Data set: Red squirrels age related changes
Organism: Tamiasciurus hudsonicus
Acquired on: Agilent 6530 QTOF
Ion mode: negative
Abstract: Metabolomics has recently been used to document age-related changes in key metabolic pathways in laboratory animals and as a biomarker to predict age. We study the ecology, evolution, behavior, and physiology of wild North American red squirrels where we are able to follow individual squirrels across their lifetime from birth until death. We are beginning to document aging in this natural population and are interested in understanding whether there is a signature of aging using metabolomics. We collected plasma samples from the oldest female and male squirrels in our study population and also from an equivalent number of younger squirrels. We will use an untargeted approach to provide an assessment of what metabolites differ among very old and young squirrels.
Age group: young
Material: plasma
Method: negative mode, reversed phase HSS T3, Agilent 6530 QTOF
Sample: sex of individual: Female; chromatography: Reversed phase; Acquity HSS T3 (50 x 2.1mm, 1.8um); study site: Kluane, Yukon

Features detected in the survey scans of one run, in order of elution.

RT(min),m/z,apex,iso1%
7.84,180.973,1.8e3,-
7.87,186.113,1.2e3,-
7.90,172.097,3.2e3,13
7.90,143.071,3.0e3,-
7.90,215.092,1.3e3,-
7.94,336.109,2.0e3,-
8.00,295.082,4.7e3,-
8.04,443.156,1.4e3,-
8.06,215.868,1.1e3,-
8.07,377.135,1.1e3,-
8.16,207.930,1.2e3,-
8.19,174.956,6.1e3,-
8.24,205.839,2.4e3,-
8.25,164.928,1.7e3,-
8.27,207.051,1.3e3,-
8.28,242.943,1.3e3,-
8.37,333.101,1.6e3,-
8.40,202.108,3.1e3,-
8.40,194.984,1.2e3,-
8.42,297.038,1.2e3,-
8.44,161.045,1.8e3,-
8.44,138.027,1.2e3,-
8.44,197.023,1.1e3,-
8.44,195.063,3.3e3,-
8.45,207.930,1.1e3,-
8.47,145.086,1.8e3,-
8.56,179.055,1.4e3,-
8.57,171.066,4.2e3,-
8.58,242.945,1.4e3,-
8.58,257.817,1.4e3,-
8.61,543.080,1.3e3,-
8.62,781.225,4.5e3,-
8.62,475.092,4.3e3,29
8.62,843.219,1.1e3,55
8.63,775.227,3.6e3,-
8.63,565.987,1.6e3,-
8.63,783.179,1.5e3,-
8.63,465.070,1.1e3,-
8.64,509.971,5.0e3,25
8.64,415.128,1.7e3,-
8.64,383.281,1.4e3,-
8.65,221.133,3.3e3,-
8.65,408.130,2.4e3,-
8.65,729.233,1.6e3,53
8.66,391.140,4.9e3,22
8.66,471.008,3.5e3,-
8.66,445.062,1.4e3,-
8.67,143.086,6.1e3,11
8.67,693.627,5.5e3,-
8.67,781.214,3.3e3,-
8.67,283.134,2.8e3,23
8.67,473.005,2.5e3,-
8.67,443.105,2.3e3,-
8.67,694.522,2.1e3,-
8.67,347.308,1.7e3,-
8.67,755.247,1.6e3,-
8.68,819.144,3.9e3,64
8.68,435.162,1.1e3,33
8.69,506.979,4.0e3,-
8.69,521.239,2.4e3,35
8.69,894.312,1.4e3,88
8.69,776.229,1.8e3,-
8.69,779.248,1.6e3,-
8.69,791.201,1.4e3,43
8.69,197.808,1.4e3,-
8.69,831.228,1.3e3,-
8.70,175.097,2.6e3,-
8.70,441.123,1.6e3,-
8.70,567.984,1.3e3,-
8.71,781.224,4.7e3,44
8.71,405.091,4.7e3,16
8.71,479.113,1.6e3,32
8.71,491.062,1.5e3,-
8.72,404.097,2.7e3,-
8.72,771.217,2.2e3,49
8.72,782.214,1.7e3,-
8.72,465.069,1.1e3,-
8.73,481.109,4.7e3,28
8.74,471.076,2.5e3,31
8.74,187.098,1.2e3,-
8.76,201.113,1.3e3,-
8.77,157.087,1.3e3,-
8.78,204.066,3.6e3,12
8.80,207.051,1.4e3,-
8.81,311.091,1.2e3,35
8.84,255.822,2.5e3,-
8.85,190.928,1.3e3,-
8.86,145.087,1.4e3,-
8.88,219.122,1.3e3,-
8.89,217.107,2.0e3,-
8.90,236.092,3.6e3,22
8.91,179.055,1.4e3,-
8.92,143.071,1.6e3,-
9.00,184.097,1.3e3,-
9.06,159.102,2.0e3,-
9.07,473.024,1.9e3,37
9.07,348.319,1.8e3,-
9.07,507.992,1.8e3,24
9.08,483.125,3.3e3,26
9.08,477.108,2.5e3,24
